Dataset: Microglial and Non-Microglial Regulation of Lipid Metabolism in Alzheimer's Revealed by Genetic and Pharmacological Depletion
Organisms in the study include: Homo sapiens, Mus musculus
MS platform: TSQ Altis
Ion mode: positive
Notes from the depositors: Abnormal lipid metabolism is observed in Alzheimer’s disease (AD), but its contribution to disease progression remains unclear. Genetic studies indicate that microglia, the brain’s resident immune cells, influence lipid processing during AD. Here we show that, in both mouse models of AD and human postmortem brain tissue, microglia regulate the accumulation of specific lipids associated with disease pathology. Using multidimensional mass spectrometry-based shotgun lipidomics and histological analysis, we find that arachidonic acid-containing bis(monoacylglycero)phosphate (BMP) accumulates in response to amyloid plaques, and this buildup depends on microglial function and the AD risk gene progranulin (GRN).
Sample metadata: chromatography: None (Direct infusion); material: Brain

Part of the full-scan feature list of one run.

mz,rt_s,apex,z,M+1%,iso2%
720.8,55,1.7e5,-,-,-
919.4,56,2.1e5,-,-,-
964.0,56,2.4e5,-,-,-
898.1,57,2.2e5,-,-,-
927.0,57,2.1e5,-,-,-
995.4,57,2.0e5,-,-,-
624.0,57,2.0e5,-,-,-
893.3,57,2.3e5,-,-,-
975.6,58,2.2e5,-,-,-
630.0,58,1.8e5,-,-,-
993.7,58,2.2e5,-,-,-
991.4,58,2.2e5,-,-,-
672.4,58,2.2e5,-,-,-
925.1,58,2.1e5,-,-,-
733.7,59,2.1e5,-,-,-
667.9,59,2.4e5,-,-,-
617.9,59,2.3e5,-,-,-
619.7,59,2.2e5,-,-,-
965.4,59,2.0e5,-,-,-
990.1,59,1.6e5,-,-,-
616.0,60,2.4e5,-,-,-
659.3,60,2.4e5,-,-,-
968.1,60,2.3e5,-,-,-
614.1,60,2.2e5,-,-,-
981.3,60,2.2e5,-,-,-
622.7,60,2.4e5,-,-,-
966.8,60,1.7e5,-,-,-
844.0,60,1.7e5,-,-,-
661.7,301,2.0e5,-,-,-
953.1,301,1.8e5,-,-,-
891.7,302,1.7e5,-,-,-
908.9,303,1.8e5,-,-,-
960.0,303,1.5e5,-,-,-
978.9,304,2.0e5,-,-,-
935.2,304,1.7e5,-,-,-
999.1,304,1.7e5,-,-,-
623.1,305,2.2e5,-,-,-
751.9,305,2.1e5,-,-,-
905.0,305,1.8e5,-,-,-
663.9,305,1.7e5,-,-,-
